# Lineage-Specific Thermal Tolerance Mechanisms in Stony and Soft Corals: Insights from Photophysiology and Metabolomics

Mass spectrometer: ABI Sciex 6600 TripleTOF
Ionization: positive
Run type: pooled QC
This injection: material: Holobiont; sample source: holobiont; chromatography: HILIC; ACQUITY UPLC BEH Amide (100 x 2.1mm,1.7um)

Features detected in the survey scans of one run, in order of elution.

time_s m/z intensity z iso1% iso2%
117 424.172 1.2e6 - - -
117 330.336 1.2e6 - - -
117 775.590 3.0e6 - - -
117 118.127 2.7e6 - - -
117 673.265 1.6e6 - - -
117 571.201 1.6e6 - - -
117 262.238 1.3e6 - - -
118 810.598 1.1e7 - - -
118 795.501 5.6e6 - - -
118 512.267 5.5e6 - - -
118 184.108 2.7e6 - - -
118 773.519 2.1e6 - - -
118 102.092 2.1e6 - - -
118 229.121 2.0e6 - - -
118 318.119 1.8e6 - - -
118 785.616 1.8e6 - - -
118 295.143 1.6e6 - - -
118 759.567 1.5e6 - - -
118 333.158 1.5e6 - - -
118 239.104 1.2e6 - - -
118 145.069 1.1e6 - - -
119 256.132 1.2e7 1 8 -
119 609.250 1.2e7 1 25 22
119 84.081 4.2e6 - - -
119 357.130 4.2e6 - - -
119 760.583 3.2e6 - - -
119 443.166 2.5e6 - - -
119 966.665 2.4e6 - - -
119 709.339 2.2e6 - - -
119 995.697 2.1e6 - - -
119 169.069 2.0e6 - - -
119 389.156 1.9e6 - - -
119 85.048 1.8e6 - - -
119 421.354 1.6e6 - - -
119 191.154 1.6e6 - - -
119 257.128 1.5e6 - - -
119 546.401 1.1e6 - - -
119 221.065 4.3e6 - - -
119 806.321 4.1e6 1 44 -
119 979.677 3.0e6 1 44 -
119 547.235 2.7e6 - - -
119 433.107 2.7e6 - - -
119 184.046 2.6e6 - - -
119 97.028 2.2e6 - - -
119 592.225 1.7e6 - - -
119 119.120 1.5e6 - - -
119 88.112 1.3e6 - - -
119 216.077 1.1e6 - - -
119 173.107 1.1e6 - - -
120 584.413 1.6e7 1 37 7
120 562.431 1.1e7 1 39 -
120 993.693 8.0e6 - - -
120 776.603 4.9e6 1 57 -
120 906.411 4.3e6 - - -
120 494.348 3.6e6 - - -
120 630.180 2.8e6 - - -
120 572.208 2.6e6 - - -
120 784.296 1.8e6 - - -
120 783.572 1.7e6 - - -
120 191.129 1.5e6 - - -
120 110.060 1.3e6 - - -
120 227.104 1.1e6 - - -
120 357.156 9.9e5 - - -
121 389.353 3.6e6 - - -
121 80.050 3.2e6 - - -
121 292.129 2.8e6 - - -
121 728.569 2.7e6 - - -
121 162.077 2.5e6 - - -
121 185.082 2.2e6 - - -
121 215.104 2.2e6 - - -
121 452.214 2.0e6 - - -
121 673.234 2.0e6 - - -
121 158.071 1.5e6 - - -
121 215.129 1.3e6 - - -
121 555.238 1.3e6 - - -
121 81.034 1.3e6 - - -
121 289.139 1.2e6 - - -
121 750.545 1.1e6 - - -
121 168.066 1.5e7 - - -
121 96.044 1.2e7 - - -
121 710.557 1.2e7 1 51 18
121 398.327 8.3e6 1 26 -
121 767.470 7.6e6 1 47 -
121 586.371 6.2e6 1 33 -
121 98.060 5.0e6 - - -
121 277.227 4.4e6 - - -
121 745.487 3.4e6 - - -
121 530.493 3.3e6 - - -
121 230.140 3.1e6 - - -
121 529.223 2.9e6 - - -
121 347.335 2.4e6 - - -
121 127.039 2.4e6 - - -
121 109.028 2.3e6 - - -
121 761.588 2.1e6 - - -
121 758.567 2.0e6 - - -
121 416.279 1.9e6 - - -
121 443.123 1.3e6 - - -
121 156.049 1.1e6 - - -
122 139.058 6.1e6 - - -
122 832.595 5.8e6 1 51 -
122 487.192 2.4e6 - - -
122 379.148 2.2e6 - - -
122 652.254 1.8e6 - - -
122 438.369 1.6e6 - - -
122 744.590 1.6e6 - - -
122 293.113 1.6e6 - - -
122 396.311 1.4e6 - - -
122 723.419 1.4e6 - - -
122 203.129 1.1e6 - - -
123 658.246 1.0e7 1 38 16
123 472.192 4.0e6 - - -
123 614.254 3.8e6 1 35 -
123 534.488 3.2e6 - - -
123 750.588 2.1e6 - - -
123 694.243 2.1e6 - - -
123 411.358 1.7e6 - - -
123 787.594 1.5e6 - - -
123 358.368 1.0e6 - - -
123 556.382 1.1e7 1 29 -
123 842.589 1.1e7 1 58 -
123 696.541 8.6e6 1 42 -
123 534.400 6.0e6 1 28 -
123 152.082 1.9e6 - - -
123 520.333 1.7e6 - - -
123 904.593 1.6e6 - - -
123 645.233 1.6e6 - - -
123 568.382 1.4e6 - - -
123 212.093 1.2e6 - - -
123 635.256 9.8e5 - - -
124 124.087 1.4e7 - - -
124 972.568 3.7e6 - - -
124 113.071 3.1e6 - - -
124 344.146 2.7e6 - - -
124 519.182 2.2e6 - - -
124 174.077 2.1e6 - - -
124 748.572 1.8e6 - - -
124 351.217 1.7e6 - - -
124 947.556 1.3e6 - - -
125 542.367 5.7e6 1 27 -
125 81.045 2.0e6 - - -
125 680.228 1.5e6 - - -
125 304.103 1.4e6 - - -
125 444.198 1.4e6 - - -
125 730.562 1.3e6 - - -
125 948.568 3.9e6 1 53 -
125 520.385 2.7e6 - - -
125 975.587 2.6e6 - - -
125 390.263 1.4e6 - - -
125 805.275 1.2e6 - - -
125 178.134 1.1e6 - - -
125 786.660 9.9e5 - - -
126 829.614 9.7e6 - - -
126 814.623 3.1e6 - - -
126 431.166 2.1e6 - - -
126 494.177 1.8e6 - - -
126 925.576 1.2e6 - - -
127 761.648 2.2e6 - - -
127 892.629 1.8e6 - - -
127 973.572 1.7e6 - - -
127 597.241 1.1e6 - - -
127 345.206 3.3e6 - - -
127 543.401 1.1e6 - - -
127 990.578 1.0e6 - - -
128 858.623 3.3e6 1 46 -
128 533.198 3.3e6 - - -
128 547.253 1.4e6 - - -
128 806.631 1.4e6 - - -
128 829.335 1.4e6 - - -
128 979.538 1.2e6 - - -
128 112.051 1.1e6 - - -
128 609.451 1.1e6 - - -
128 911.715 1.1e6 - - -
129 733.617 5.6e6 - - -
129 856.606 3.9e6 1 68 -
129 448.342 3.1e6 - - -
129 830.621 2.6e6 - - -
129 347.221 2.2e6 - - -
129 780.616 2.0e6 - - -
129 186.103 1.5e6 - - -
129 512.187 1.4e6 - - -
129 88.076 1.4e6 - - -
129 815.320 1.3e6 - - -
129 190.134 1.1e6 - - -
129 127.073 1.1e6 - - -
129 635.467 1.1e6 - - -
129 96.956 1.1e6 - - -
129 224.165 8.5e6 1 13 -
129 776.581 7.3e6 - - -
129 778.597 3.7e6 1 55 -
129 120.056 3.1e6 - - -
129 508.292 2.9e6 1 42 -
129 600.240 2.6e6 - - -
129 126.066 1.7e6 - - -
129 747.634 1.6e6 - - -
129 850.593 1.4e6 - - -
129 85.051 1.3e6 - - -
129 140.034 1.3e6 - - -
129 394.136 1.2e6 - - -
129 192.124 1.2e6 - - -
129 926.575 1.1e6 - - -
